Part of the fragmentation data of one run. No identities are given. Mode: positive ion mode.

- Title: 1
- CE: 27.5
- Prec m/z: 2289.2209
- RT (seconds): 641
184.0739 / 999
198.0908 / 76
482.5568 / 70
577.5254 / 98
599.5023 / 354
600.5034 / 79
723.4965 / 225
782.5671 / 329
1290.9408 / 94
2170.0544 / 99
//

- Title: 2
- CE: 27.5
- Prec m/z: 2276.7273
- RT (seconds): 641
161.6164 / 109
184.0741 / 999
202.2250 / 107
404.9741 / 140
478.0548 / 163
599.5134 / 179
761.8909 / 190
782.5721 / 371
//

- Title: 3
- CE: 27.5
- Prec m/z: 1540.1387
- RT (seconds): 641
127.7341 / 117
134.7999 / 116
148.9792 / 123
184.0739 / 999
198.0902 / 148
226.0197 / 132
265.3170 / 128
281.4629 / 125
418.7659 / 135
618.9377 / 126
//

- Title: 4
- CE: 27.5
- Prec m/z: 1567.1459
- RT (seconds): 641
146.9816 / 408
184.0741 / 999
253.8069 / 123
270.3024 / 125
281.6942 / 142
342.8151 / 140
499.9846 / 145
517.4068 / 151
599.5074 / 340
782.5795 / 266
//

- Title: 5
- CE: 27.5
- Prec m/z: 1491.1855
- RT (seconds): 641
108.3612 / 64
127.3435 / 57
139.8159 / 53
149.4739 / 53
183.1310 / 57
184.0738 / 999
194.5535 / 58
//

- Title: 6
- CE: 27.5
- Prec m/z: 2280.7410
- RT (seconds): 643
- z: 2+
507.4576 / 49
515.1247 / 33
649.5269 / 38
710.1142 / 42
760.5865 / 999
761.5957 / 290
774.6042 / 42
782.5822 / 43
1520.1711 / 255
1521.1670 / 117
//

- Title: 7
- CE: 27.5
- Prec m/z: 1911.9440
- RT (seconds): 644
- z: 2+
577.5222 / 119
599.5029 / 484
600.5059 / 109
723.4952 / 487
724.5015 / 153
760.5872 / 454
761.5889 / 147
782.5696 / 999
783.5719 / 349
1520.1686 / 74
//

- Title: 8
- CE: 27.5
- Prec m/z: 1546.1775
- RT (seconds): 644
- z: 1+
125.0003 / 23
184.0741 / 999
760.5906 / 28
786.6054 / 30
//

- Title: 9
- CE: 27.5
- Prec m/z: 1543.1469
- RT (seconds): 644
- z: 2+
467.2537 / 34
577.5206 / 219
578.5250 / 126
599.5031 / 766
600.5062 / 450
723.4962 / 685
724.4998 / 429
782.5695 / 999
783.5728 / 698
1543.1498 / 50
//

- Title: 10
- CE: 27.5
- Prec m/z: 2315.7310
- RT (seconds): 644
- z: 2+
577.5217 / 130
599.5031 / 487
600.5085 / 122
625.5182 / 92
723.4963 / 473
724.4977 / 135
749.5173 / 98
782.5697 / 999
783.5720 / 288
808.5867 / 198
//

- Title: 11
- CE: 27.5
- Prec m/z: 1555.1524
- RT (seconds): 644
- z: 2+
577.5226 / 234
599.5035 / 781
600.5066 / 276
625.5213 / 253
723.4958 / 679
724.5008 / 313
749.5131 / 228
782.5697 / 999
783.5732 / 506
808.5842 / 318
//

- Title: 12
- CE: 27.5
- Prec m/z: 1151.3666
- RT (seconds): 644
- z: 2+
184.0739 / 999
577.5215 / 141
599.5045 / 125
782.5674 / 304
783.5767 / 136
788.1006 / 116
977.5712 / 126
1318.5638 / 120
1366.4752 / 137
1384.6888 / 125
//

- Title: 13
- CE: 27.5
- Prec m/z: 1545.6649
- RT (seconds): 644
146.9824 / 60
184.0740 / 999
198.0895 / 24
599.5030 / 34
600.5081 / 44
760.5942 / 27
782.5731 / 20
784.5815 / 20
786.6102 / 30
//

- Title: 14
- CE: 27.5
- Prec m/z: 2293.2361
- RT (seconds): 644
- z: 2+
599.5041 / 495
600.5092 / 395
723.4961 / 405
724.5048 / 344
760.5864 / 913
761.5859 / 276
782.5698 / 999
783.5741 / 689
784.5746 / 319
1520.1805 / 369
//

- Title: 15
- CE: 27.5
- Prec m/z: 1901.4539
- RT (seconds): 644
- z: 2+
760.5905 / 999
761.5938 / 499
834.7586 / 116
1520.1410 / 130
1521.1619 / 263
1605.2440 / 135
1776.9534 / 111
1842.9738 / 115
1856.5709 / 126
3511.9309 / 130
//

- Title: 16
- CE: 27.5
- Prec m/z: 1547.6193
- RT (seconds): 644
125.0003 / 28
184.0740 / 999
185.0774 / 67
//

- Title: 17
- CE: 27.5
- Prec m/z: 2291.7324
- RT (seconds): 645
184.0740 / 999
198.0897 / 98
561.3286 / 85
599.5040 / 287
600.5090 / 112
723.4984 / 221
760.5949 / 121
782.5799 / 308
1426.8298 / 98
2102.6072 / 83
//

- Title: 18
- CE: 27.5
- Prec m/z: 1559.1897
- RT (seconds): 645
125.0004 / 31
146.9821 / 77
162.9570 / 30
184.0740 / 999
185.0771 / 60
198.0909 / 46
504.3516 / 55
599.5088 / 58
625.5225 / 41
626.5294 / 42
//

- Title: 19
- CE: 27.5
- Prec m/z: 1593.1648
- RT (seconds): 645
146.9823 / 999
184.0739 / 402
599.5027 / 701
600.5051 / 330
649.5195 / 843
650.5226 / 583
723.4958 / 321
724.5002 / 285
773.5082 / 299
782.5688 / 301
//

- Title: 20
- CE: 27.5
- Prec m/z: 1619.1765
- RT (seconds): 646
146.9822 / 527
184.0739 / 999
625.5195 / 313
626.5224 / 178
649.5187 / 677
650.5215 / 418
749.5163 / 186
773.5114 / 186
808.5799 / 138
832.5895 / 174
//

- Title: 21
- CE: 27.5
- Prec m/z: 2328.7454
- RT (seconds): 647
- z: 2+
577.5252 / 153
599.5031 / 531
600.5060 / 152
723.4962 / 593
724.5016 / 163
749.5140 / 154
782.5703 / 999
783.5739 / 348
808.5833 / 141
832.5859 / 119
//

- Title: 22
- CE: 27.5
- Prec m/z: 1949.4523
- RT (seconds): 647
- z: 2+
577.5261 / 198
599.5026 / 603
600.5090 / 341
649.5240 / 202
723.5020 / 544
724.5039 / 326
782.5690 / 999
783.5751 / 517
808.5862 / 262
832.5864 / 221
//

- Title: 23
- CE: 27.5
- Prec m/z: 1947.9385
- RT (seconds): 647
146.9825 / 786
184.0736 / 662
198.0898 / 214
577.5240 / 353
599.5057 / 999
600.5086 / 369
649.5233 / 445
723.4913 / 759
782.5714 / 705
783.5746 / 261
//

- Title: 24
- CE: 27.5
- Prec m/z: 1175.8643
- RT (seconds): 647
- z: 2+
184.0747 / 303
507.2818 / 308
577.5212 / 301
599.5066 / 756
600.5134 / 393
625.5289 / 559
723.5004 / 628
749.5154 / 301
782.5748 / 999
829.5623 / 282
//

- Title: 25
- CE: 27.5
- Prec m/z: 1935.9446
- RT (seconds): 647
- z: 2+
440.6506 / 205
562.5632 / 225
599.5071 / 616
723.4908 / 451
749.5253 / 242
782.5668 / 999
1164.8268 / 283
1590.8014 / 364
1727.5447 / 320
3657.0039 / 359
//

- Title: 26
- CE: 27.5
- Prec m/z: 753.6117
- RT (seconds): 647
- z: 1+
86.0968 / 32
91.9491 / 64
184.0741 / 999
//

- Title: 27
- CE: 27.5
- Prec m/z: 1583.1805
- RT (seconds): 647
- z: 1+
146.9823 / 122
184.0740 / 999
185.0772 / 87
198.0898 / 43
599.5076 / 52
600.5102 / 53
649.5215 / 67
650.5249 / 65
723.4972 / 48
773.5111 / 63
//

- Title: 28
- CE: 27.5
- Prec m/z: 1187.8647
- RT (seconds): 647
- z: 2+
577.5220 / 354
599.5040 / 919
600.5058 / 352
649.5200 / 916
650.5241 / 358
723.4954 / 997
773.5052 / 544
782.5704 / 999
783.5791 / 405
832.5859 / 451
//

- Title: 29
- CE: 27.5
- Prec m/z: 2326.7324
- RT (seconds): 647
184.0738 / 999
250.8532 / 225
266.6923 / 244
378.8439 / 258
656.5415 / 294
667.6783 / 287
797.1347 / 332
1659.4788 / 368
//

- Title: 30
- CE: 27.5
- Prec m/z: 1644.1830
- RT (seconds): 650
146.9823 / 378
184.0739 / 772
649.5192 / 957
650.5227 / 999
651.5253 / 330
773.5115 / 292
774.5152 / 362
775.5178 / 142
832.5865 / 185
833.5884 / 261
//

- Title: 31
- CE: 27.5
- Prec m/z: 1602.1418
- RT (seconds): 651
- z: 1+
124.9997 / 38
184.0740 / 999
810.6043 / 32
//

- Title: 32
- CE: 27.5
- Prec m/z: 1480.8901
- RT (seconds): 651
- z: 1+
126.0556 / 231
138.0553 / 199
144.0661 / 210
186.0769 / 506
204.0873 / 999
262.2533 / 333
264.2696 / 398
290.0859 / 156
411.9160 / 83
628.6059 / 134
//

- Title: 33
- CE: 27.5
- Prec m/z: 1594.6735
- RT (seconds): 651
146.9824 / 118
184.0739 / 999
185.0772 / 33
599.5073 / 40
600.5079 / 45
625.5154 / 42
649.5182 / 100
650.5258 / 103
651.5284 / 39
773.5162 / 36
//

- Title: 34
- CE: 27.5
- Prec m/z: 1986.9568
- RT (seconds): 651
146.9818 / 157
184.0741 / 999
599.4993 / 97
600.5150 / 85
649.5201 / 330
650.5203 / 96
773.5135 / 115
782.5724 / 91
832.5858 / 126
1599.1045 / 76
//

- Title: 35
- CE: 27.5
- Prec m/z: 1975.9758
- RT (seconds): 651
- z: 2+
396.3991 / 181
760.5859 / 908
810.5985 / 999
811.6057 / 647
840.3863 / 238
854.6693 / 290
1093.9795 / 225
1570.1779 / 319
3373.0359 / 361
//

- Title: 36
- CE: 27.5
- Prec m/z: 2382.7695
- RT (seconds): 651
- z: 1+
184.0740 / 999
185.0779 / 75
198.0890 / 27
761.5891 / 27
810.6042 / 40
811.6078 / 42
//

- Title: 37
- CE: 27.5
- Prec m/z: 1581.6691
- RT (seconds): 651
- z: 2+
340.3528 / 469
433.6218 / 429
700.3864 / 467
782.5685 / 999
3153.8972 / 744
//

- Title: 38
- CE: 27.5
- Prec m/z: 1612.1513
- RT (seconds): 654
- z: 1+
124.9996 / 23
184.0739 / 999
//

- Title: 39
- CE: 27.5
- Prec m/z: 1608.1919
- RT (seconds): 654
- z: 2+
649.5215 / 999
650.5270 / 636
651.5344 / 290
773.5178 / 726
774.5137 / 430
798.6054 / 244
810.6113 / 500
832.5847 / 761
833.5888 / 654
3039.2793 / 265
//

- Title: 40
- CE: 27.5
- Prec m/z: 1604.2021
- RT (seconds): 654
124.9999 / 31
184.0740 / 999
185.0771 / 48
//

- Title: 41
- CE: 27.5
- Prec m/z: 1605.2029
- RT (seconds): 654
124.9996 / 35
184.0740 / 999
185.0770 / 70
198.0895 / 20
649.5175 / 31
918.9774 / 21
1419.1759 / 25
//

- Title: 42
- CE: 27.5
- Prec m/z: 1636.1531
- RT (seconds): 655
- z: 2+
227.3160 / 208
649.5217 / 999
650.5255 / 817
773.5121 / 501
774.5288 / 536
779.4958 / 395
832.5861 / 565
833.5954 / 452
834.5939 / 377
//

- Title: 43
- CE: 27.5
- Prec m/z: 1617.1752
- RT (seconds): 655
146.9819 / 233
184.0740 / 530
194.5962 / 105
534.0411 / 131
649.5187 / 999
650.5203 / 233
773.5119 / 396
782.8082 / 160
832.5876 / 230
1204.6332 / 161
//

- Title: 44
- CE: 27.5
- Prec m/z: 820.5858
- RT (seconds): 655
86.0967 / 44
184.0740 / 999
//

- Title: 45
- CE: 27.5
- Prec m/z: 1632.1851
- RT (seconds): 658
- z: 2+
526.3310 / 120
627.5358 / 96
649.5189 / 999
650.5228 / 499
773.5115 / 581
774.5163 / 290
810.6027 / 303
811.6051 / 146
832.5851 / 689
833.5887 / 361
//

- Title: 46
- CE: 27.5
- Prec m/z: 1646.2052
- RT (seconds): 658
125.0002 / 30
146.9820 / 22
184.0739 / 999
185.0771 / 22
649.5197 / 31
650.5207 / 45
651.5259 / 25
810.6102 / 22
//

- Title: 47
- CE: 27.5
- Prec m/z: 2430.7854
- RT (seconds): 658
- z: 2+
649.5187 / 900
650.5206 / 520
773.5131 / 603
774.5147 / 477
808.5886 / 184
810.6026 / 999
811.6056 / 205
832.5852 / 933
833.5897 / 635
834.5951 / 220
//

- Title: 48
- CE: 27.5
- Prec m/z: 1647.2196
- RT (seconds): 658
125.0002 / 34
184.0739 / 999
185.0773 / 54
198.0894 / 27
//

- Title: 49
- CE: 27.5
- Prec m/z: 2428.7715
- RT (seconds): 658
184.0741 / 173
198.0897 / 100
599.5022 / 111
627.5367 / 79
649.5191 / 999
650.5213 / 391
773.5112 / 440
774.5125 / 185
832.5856 / 438
833.5869 / 179
//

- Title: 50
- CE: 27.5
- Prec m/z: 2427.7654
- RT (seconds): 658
184.0740 / 232
198.0893 / 97
599.5024 / 124
649.5190 / 999
650.5221 / 275
773.5116 / 488
774.5128 / 147
782.5733 / 115
832.5862 / 461
833.5918 / 153
//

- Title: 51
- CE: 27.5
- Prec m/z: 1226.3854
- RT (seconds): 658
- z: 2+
184.0739 / 999
625.5201 / 94
627.5406 / 59
649.5193 / 653
650.5220 / 286
773.5138 / 261
774.5210 / 137
810.6046 / 154
832.5867 / 257
833.5867 / 210
//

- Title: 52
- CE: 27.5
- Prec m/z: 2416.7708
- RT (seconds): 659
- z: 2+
649.5197 / 913
650.5231 / 304
723.5001 / 147
773.5128 / 570
774.5101 / 245
782.5733 / 185
808.5832 / 240
809.5913 / 159
832.5859 / 999
833.5892 / 400
//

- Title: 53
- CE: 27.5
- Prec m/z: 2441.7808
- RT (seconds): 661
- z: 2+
625.5155 / 104
627.5339 / 102
649.5190 / 888
650.5218 / 298
773.5125 / 619
774.5183 / 258
808.5872 / 155
810.5971 / 92
832.5858 / 999
833.5901 / 408
//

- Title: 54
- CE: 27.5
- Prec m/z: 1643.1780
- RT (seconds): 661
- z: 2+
341.3060 / 38
627.5359 / 69
628.5414 / 39
649.5188 / 999
650.5220 / 472
651.5260 / 28
773.5112 / 551
774.5146 / 314
832.5851 / 627
833.5888 / 399
//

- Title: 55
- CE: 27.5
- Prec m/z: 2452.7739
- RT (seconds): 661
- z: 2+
627.5365 / 52
649.5188 / 864
650.5220 / 216
773.5112 / 678
774.5130 / 145
824.6204 / 43
832.5852 / 999
833.5886 / 278
1642.1893 / 81
1643.1722 / 46
//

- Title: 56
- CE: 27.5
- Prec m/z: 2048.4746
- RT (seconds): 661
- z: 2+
627.5372 / 77
649.5189 / 999
650.5219 / 377
651.5247 / 61
773.5115 / 622
774.5149 / 258
775.5157 / 50
832.5854 / 864
833.5884 / 384
834.5938 / 75
//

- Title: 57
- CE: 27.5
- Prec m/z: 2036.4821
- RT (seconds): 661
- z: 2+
625.5172 / 95
649.5190 / 999
650.5215 / 350
749.5117 / 87
773.5126 / 598
774.5161 / 244
808.5879 / 140
810.6027 / 94
832.5855 / 860
833.5886 / 307
//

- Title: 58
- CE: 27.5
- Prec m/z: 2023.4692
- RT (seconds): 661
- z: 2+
599.5010 / 129
649.5183 / 999
650.5231 / 357
723.4969 / 117
773.5117 / 620
774.5115 / 271
782.5682 / 182
783.5764 / 94
832.5853 / 791
833.5905 / 402
//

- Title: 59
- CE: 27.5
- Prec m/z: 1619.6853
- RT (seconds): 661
124.9997 / 25
146.9817 / 29
184.0740 / 999
198.0893 / 27
625.5229 / 24
649.5155 / 49
650.5208 / 40
773.5150 / 27
810.5991 / 43
//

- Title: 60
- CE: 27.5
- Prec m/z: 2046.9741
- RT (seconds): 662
146.9823 / 173
184.0738 / 97
198.0891 / 97
627.5384 / 86
649.5189 / 999
650.5220 / 157
651.5278 / 71
773.5123 / 427
832.5879 / 392
833.5912 / 79
//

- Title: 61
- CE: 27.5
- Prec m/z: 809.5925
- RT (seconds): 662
86.0967 / 66
91.9535 / 35
146.9821 / 64
184.0740 / 999
626.5269 / 24
//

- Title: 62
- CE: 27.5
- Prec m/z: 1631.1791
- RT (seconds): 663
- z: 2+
625.5198 / 260
649.5187 / 999
650.5209 / 402
749.5085 / 178
773.5115 / 611
774.5117 / 207
808.5852 / 227
809.5820 / 117
832.5845 / 712
833.5887 / 265
//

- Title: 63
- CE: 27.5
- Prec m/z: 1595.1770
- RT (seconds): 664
146.9822 / 338
184.0739 / 999
198.0896 / 65
603.5361 / 103
625.5179 / 401
626.5217 / 238
749.5126 / 219
750.5164 / 130
808.5842 / 172
809.5880 / 103
//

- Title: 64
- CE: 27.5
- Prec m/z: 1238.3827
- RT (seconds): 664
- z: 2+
627.5391 / 107
649.5188 / 999
650.5217 / 536
651.5318 / 151
773.5077 / 526
774.5089 / 270
775.5270 / 60
832.5863 / 430
833.5864 / 264
1701.1106 / 58
//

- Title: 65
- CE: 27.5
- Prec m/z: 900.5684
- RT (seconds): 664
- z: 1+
86.0967 / 357
91.9480 / 201
91.9544 / 272
146.9821 / 429
341.3051 / 104
627.5356 / 93
649.5196 / 999
706.3785 / 74
773.5103 / 266
832.5757 / 191
//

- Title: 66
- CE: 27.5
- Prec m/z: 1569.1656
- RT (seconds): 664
146.9822 / 196
184.0740 / 999
185.0771 / 83
599.5048 / 163
625.5180 / 209
723.4940 / 95
724.5029 / 95
782.5659 / 105
783.5757 / 89
808.5934 / 106
//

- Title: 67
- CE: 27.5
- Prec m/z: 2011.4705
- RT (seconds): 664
146.9822 / 590
184.0742 / 264
603.5377 / 295
625.5189 / 979
626.5248 / 201
649.5186 / 999
749.5110 / 583
773.5117 / 441
808.5864 / 642
832.5841 / 450
//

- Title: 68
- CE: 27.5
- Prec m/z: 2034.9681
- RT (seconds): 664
146.9821 / 578
184.0733 / 239
603.5385 / 257
625.5200 / 999
626.5251 / 447
649.5206 / 685
749.5070 / 444
773.5178 / 297
808.5823 / 634
809.5894 / 363
//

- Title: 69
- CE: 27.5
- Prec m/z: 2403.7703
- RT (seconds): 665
184.0739 / 617
198.0889 / 192
603.5408 / 325
625.5179 / 999
649.5185 / 681
749.5151 / 487
750.5128 / 158
773.5147 / 415
808.5835 / 846
832.5863 / 287
//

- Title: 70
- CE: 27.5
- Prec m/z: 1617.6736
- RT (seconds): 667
146.9818 / 360
241.6645 / 175
330.5172 / 210
514.8805 / 226
625.5216 / 876
649.5156 / 999
748.1625 / 251
749.5079 / 501
808.5865 / 387
1244.9968 / 296
//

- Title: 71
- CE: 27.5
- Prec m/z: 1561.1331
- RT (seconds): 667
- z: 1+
179.0851 / 74
184.0737 / 999
240.2779 / 77
316.9755 / 75
370.4577 / 86
429.1554 / 90
554.0889 / 91
751.4919 / 99
868.5718 / 105
977.1281 / 90
//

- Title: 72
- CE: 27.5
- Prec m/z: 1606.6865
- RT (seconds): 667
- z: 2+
603.5377 / 198
625.5180 / 913
626.5202 / 161
649.5133 / 352
749.5148 / 523
750.5193 / 131
773.5134 / 249
808.5851 / 999
809.5905 / 234
832.5881 / 330
//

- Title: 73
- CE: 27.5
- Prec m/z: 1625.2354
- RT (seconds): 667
184.0740 / 999
185.0779 / 160
186.0785 / 34
480.0682 / 52
752.9253 / 37
800.2596 / 37
1032.3593 / 43
1434.9219 / 47
1480.5033 / 49
1489.0997 / 47
//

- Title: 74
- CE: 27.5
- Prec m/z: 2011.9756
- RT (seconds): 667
146.9824 / 333
184.0739 / 876
198.0885 / 242
514.4807 / 280
625.5203 / 999
649.5172 / 893
749.5118 / 531
808.5861 / 764
1257.1677 / 377
1482.9501 / 329
//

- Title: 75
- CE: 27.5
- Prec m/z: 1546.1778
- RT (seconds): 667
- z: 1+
125.0000 / 26
184.0740 / 999
760.5878 / 30
786.6022 / 24
//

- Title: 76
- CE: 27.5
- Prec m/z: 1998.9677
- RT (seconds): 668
146.9817 / 648
184.0734 / 956
198.0891 / 276
502.3309 / 466
625.5162 / 999
649.5251 / 348
719.7143 / 218
749.5161 / 491
808.5927 / 703
1922.1687 / 325
//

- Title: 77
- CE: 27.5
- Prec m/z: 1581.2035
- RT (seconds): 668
122.4882 / 29
146.7282 / 30
179.3107 / 38
184.0740 / 999
185.0773 / 55
240.1848 / 39
249.0833 / 38
263.6981 / 36
//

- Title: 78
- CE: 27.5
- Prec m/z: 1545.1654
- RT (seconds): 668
184.0740 / 999
185.0771 / 36
291.8180 / 37
419.7720 / 34
508.1697 / 35
534.9177 / 35
607.3427 / 43
815.1550 / 43
941.6787 / 52
1256.4307 / 46
//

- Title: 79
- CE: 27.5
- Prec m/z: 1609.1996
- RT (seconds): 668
114.6087 / 67
138.5680 / 74
146.9823 / 195
184.0737 / 999
417.2438 / 116
532.6702 / 145
625.5218 / 270
//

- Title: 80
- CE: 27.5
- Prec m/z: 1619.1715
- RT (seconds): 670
146.9821 / 844
184.0743 / 931
507.2182 / 486
507.2860 / 786
625.5202 / 714
626.5121 / 476
649.5226 / 868
860.6331 / 501
1283.0864 / 506
1597.1710 / 999
//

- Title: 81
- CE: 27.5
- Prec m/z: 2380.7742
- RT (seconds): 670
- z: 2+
603.5379 / 125
625.5186 / 569
626.5220 / 124
749.5117 / 541
750.5152 / 130
800.6193 / 48
808.5850 / 999
809.5881 / 258
1594.1796 / 100
1595.1848 / 55
//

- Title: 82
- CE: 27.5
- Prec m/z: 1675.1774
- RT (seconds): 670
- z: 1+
125.0003 / 35
184.0739 / 999
185.0773 / 46
786.6022 / 25
//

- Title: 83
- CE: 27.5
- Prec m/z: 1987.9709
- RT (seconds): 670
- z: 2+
603.5365 / 157
604.5383 / 54
625.5185 / 742
626.5222 / 180
749.5114 / 589
750.5144 / 165
808.5851 / 999
809.5887 / 315
1594.1714 / 63
1595.1984 / 53
//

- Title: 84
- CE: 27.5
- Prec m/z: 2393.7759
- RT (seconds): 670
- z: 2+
603.5409 / 113
625.5186 / 648
626.5215 / 191
649.5196 / 150
749.5120 / 540
750.5164 / 198
808.5840 / 999
809.5887 / 446
810.5969 / 89
832.5892 / 115
//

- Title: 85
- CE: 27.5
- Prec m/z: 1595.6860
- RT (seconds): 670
146.9823 / 365
184.0739 / 999
603.5371 / 139
604.5410 / 97
625.5187 / 458
626.5224 / 332
749.5123 / 217
750.5135 / 182
808.5853 / 207
809.5882 / 199
//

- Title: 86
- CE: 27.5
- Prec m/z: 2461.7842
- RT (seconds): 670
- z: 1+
184.0739 / 999
279.2673 / 24
282.6555 / 26
329.0019 / 25
348.3421 / 26
507.2489 / 44
591.5743 / 29
786.6044 / 94
876.8663 / 41
//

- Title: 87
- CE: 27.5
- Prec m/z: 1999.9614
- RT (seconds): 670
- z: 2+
603.5378 / 173
625.5214 / 587
626.5204 / 130
649.5192 / 213
749.5123 / 655
750.5178 / 176
773.5076 / 130
808.5853 / 999
809.5895 / 361
832.5884 / 204
//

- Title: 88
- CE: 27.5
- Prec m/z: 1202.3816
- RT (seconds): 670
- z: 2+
184.0739 / 143
603.5380 / 290
604.5411 / 160
625.5182 / 999
626.5227 / 541
627.5236 / 99
749.5115 / 553
750.5145 / 405
808.5861 / 695
809.5831 / 465
//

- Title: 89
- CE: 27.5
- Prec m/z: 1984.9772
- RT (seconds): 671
184.0741 / 899
198.0892 / 541
502.3300 / 999
503.3358 / 210
506.3624 / 655
603.5392 / 354
805.5762 / 361
824.5532 / 264
825.5538 / 273
1198.8713 / 370
//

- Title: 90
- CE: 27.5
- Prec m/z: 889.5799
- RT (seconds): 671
67.0270 / 98
91.9492 / 999
91.9556 / 333
341.3053 / 334
629.5482 / 135
//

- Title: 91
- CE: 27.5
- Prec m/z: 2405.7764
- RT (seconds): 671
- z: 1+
184.0731 / 411
603.5383 / 280
625.5195 / 999
649.5205 / 720
650.5329 / 220
707.4122 / 267
749.5164 / 396
808.5856 / 678
964.1132 / 223
//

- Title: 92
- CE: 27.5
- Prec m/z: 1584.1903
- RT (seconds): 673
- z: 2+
502.3306 / 175
603.5371 / 223
625.5186 / 833
626.5219 / 392
749.5121 / 647
750.5152 / 324
786.6033 / 424
787.6050 / 230
808.5849 / 999
809.5873 / 518
//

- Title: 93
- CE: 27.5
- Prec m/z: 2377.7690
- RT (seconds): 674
184.0738 / 999
198.0898 / 239
502.3301 / 321
506.3651 / 244
603.5430 / 194
749.5079 / 130
805.5815 / 132
808.5915 / 147
1198.3713 / 218
1198.8754 / 178
//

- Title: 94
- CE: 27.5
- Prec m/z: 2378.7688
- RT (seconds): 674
184.0739 / 999
198.0893 / 323
502.3317 / 419
506.3607 / 289
603.5372 / 245
625.5170 / 263
749.5125 / 159
805.5812 / 187
808.5859 / 336
1198.8867 / 170
//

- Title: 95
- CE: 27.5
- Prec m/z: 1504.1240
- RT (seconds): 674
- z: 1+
104.0671 / 26
125.0003 / 31
125.9714 / 25
157.7828 / 31
184.0739 / 999
382.2479 / 34
451.7928 / 34
786.5972 / 40
1360.3440 / 41
//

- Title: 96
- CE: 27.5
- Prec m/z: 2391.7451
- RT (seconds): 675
184.0737 / 999
502.3310 / 242
603.5351 / 256
625.5198 / 834
626.5233 / 357
649.5252 / 219
749.5065 / 312
808.5804 / 709
809.5892 / 281
1032.6017 / 203
//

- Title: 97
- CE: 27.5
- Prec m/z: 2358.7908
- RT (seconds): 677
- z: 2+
786.6029 / 999
787.6064 / 268
800.6177 / 51
808.5877 / 32
809.5891 / 21
1572.2021 / 241
1573.1991 / 147
1574.2020 / 23
//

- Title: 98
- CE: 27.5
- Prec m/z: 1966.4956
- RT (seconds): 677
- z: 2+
524.3719 / 22
786.6033 / 999
787.6062 / 433
788.6084 / 89
800.6182 / 30
801.6199 / 20
1572.2017 / 163
1573.2061 / 192
1574.1992 / 74
//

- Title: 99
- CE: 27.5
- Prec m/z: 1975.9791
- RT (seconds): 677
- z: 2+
603.5364 / 124
625.5184 / 610
626.5216 / 161
749.5115 / 541
750.5154 / 170
786.6035 / 383
787.6060 / 115
808.5850 / 999
809.5883 / 320
1594.1920 / 76
//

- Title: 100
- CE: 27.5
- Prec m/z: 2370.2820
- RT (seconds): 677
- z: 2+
625.5189 / 453
626.5210 / 143
749.5119 / 450
750.5163 / 191
786.6027 / 365
787.6067 / 139
808.5849 / 999
809.5881 / 383
1594.1816 / 132
1595.1909 / 97
//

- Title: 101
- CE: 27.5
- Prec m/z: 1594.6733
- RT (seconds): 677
146.9822 / 516
198.0896 / 64
465.2392 / 48
603.5363 / 283
625.5186 / 999
626.5219 / 126
749.5116 / 508
750.5138 / 71
808.5853 / 489
809.5883 / 77
//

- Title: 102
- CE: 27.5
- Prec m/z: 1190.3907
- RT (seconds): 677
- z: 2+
184.0739 / 999
603.5380 / 77
625.5193 / 325
626.5241 / 92
749.5150 / 165
750.5121 / 67
786.6044 / 106
787.6073 / 42
808.5821 / 230
809.5912 / 64
//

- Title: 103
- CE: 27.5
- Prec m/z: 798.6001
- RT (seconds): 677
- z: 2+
125.0003 / 23
184.0739 / 999
//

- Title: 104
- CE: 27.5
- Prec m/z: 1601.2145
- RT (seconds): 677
125.0000 / 34
184.0739 / 999
185.0771 / 158
186.0782 / 72
198.0889 / 65
502.3313 / 73
503.3340 / 46
506.3647 / 59
507.1590 / 35
507.3680 / 31
//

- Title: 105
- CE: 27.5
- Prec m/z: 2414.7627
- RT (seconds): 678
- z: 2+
603.5369 / 156
625.5176 / 478
626.5240 / 119
749.5108 / 549
750.5154 / 189
808.5850 / 999
809.5919 / 251
810.6003 / 132
1595.1837 / 122
1598.1112 / 110
//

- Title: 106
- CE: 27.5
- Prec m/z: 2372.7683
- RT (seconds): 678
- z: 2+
603.5356 / 126
625.5187 / 556
626.5237 / 264
749.5114 / 494
750.5159 / 268
786.6012 / 357
787.6074 / 258
808.5859 / 999
809.5887 / 645
810.5912 / 248
//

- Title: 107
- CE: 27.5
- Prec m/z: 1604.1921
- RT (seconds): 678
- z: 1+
124.9998 / 41
146.9822 / 34
184.0739 / 999
236.5247 / 35
334.2847 / 32
394.0086 / 33
506.9106 / 36
555.7403 / 37
625.5165 / 54
1387.8915 / 43
//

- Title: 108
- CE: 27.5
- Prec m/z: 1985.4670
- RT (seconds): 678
184.0738 / 999
198.0897 / 529
502.3315 / 959
503.3392 / 286
506.3622 / 759
507.3660 / 229
603.5402 / 413
806.0875 / 386
824.5560 / 435
1198.8712 / 277
//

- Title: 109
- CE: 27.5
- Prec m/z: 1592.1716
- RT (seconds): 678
165.4642 / 154
184.0737 / 999
245.0364 / 166
378.5228 / 165
436.9826 / 175
502.3317 / 396
506.3665 / 313
616.3715 / 224
660.2432 / 240
929.1138 / 212
//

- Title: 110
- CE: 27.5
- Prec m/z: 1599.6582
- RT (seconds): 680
125.0002 / 29
146.9818 / 24
184.0739 / 999
185.0775 / 99
186.0783 / 21
198.0899 / 39
502.3318 / 42
506.3650 / 20
//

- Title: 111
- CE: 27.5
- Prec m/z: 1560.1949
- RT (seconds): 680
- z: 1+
184.0739 / 999
248.7225 / 24
421.7360 / 24
786.6097 / 29
1055.1570 / 29
1250.7179 / 34
//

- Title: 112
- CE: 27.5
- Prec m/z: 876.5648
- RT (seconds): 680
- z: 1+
79.9291 / 39
86.0967 / 436
91.9477 / 112
91.9543 / 203
146.9821 / 999
184.0740 / 41
603.5387 / 250
625.5173 / 898
749.5134 / 291
808.5786 / 240
//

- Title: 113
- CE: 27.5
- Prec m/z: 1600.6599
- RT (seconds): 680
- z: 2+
502.3314 / 999
503.3349 / 344
506.3641 / 335
786.6091 / 292
787.6056 / 330
788.6127 / 330
813.6240 / 292
1206.8557 / 371
1207.3661 / 387
1600.6483 / 285
//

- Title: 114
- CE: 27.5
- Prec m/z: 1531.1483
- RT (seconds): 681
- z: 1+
108.4199 / 41
121.3370 / 41
124.9999 / 54
125.2257 / 38
132.1013 / 40
184.0740 / 999
185.0774 / 72
230.1816 / 43
278.4769 / 40
1500.2926 / 46
//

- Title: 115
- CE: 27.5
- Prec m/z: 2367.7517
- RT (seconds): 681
184.0740 / 999
603.5377 / 190
625.5201 / 658
626.5213 / 182
749.5169 / 374
750.5116 / 123
776.2301 / 98
782.5850 / 99
808.5853 / 619
809.5926 / 151
//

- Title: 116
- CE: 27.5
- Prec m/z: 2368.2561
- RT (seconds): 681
184.0739 / 999
198.0890 / 162
599.5059 / 109
603.5372 / 200
625.5190 / 766
626.5221 / 252
749.5110 / 511
750.5139 / 201
808.5845 / 710
809.5898 / 382
//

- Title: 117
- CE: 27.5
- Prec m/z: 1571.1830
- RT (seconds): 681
124.9999 / 24
184.0739 / 999
786.6058 / 44
//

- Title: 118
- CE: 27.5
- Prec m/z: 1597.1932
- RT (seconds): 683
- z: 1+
146.9822 / 189
184.0739 / 999
625.5186 / 168
626.5226 / 153
627.5259 / 84
749.5110 / 75
750.5152 / 82
808.5853 / 69
809.5893 / 68
810.5922 / 54
//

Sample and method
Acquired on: Thermo Q Exactive Orbitrap
Run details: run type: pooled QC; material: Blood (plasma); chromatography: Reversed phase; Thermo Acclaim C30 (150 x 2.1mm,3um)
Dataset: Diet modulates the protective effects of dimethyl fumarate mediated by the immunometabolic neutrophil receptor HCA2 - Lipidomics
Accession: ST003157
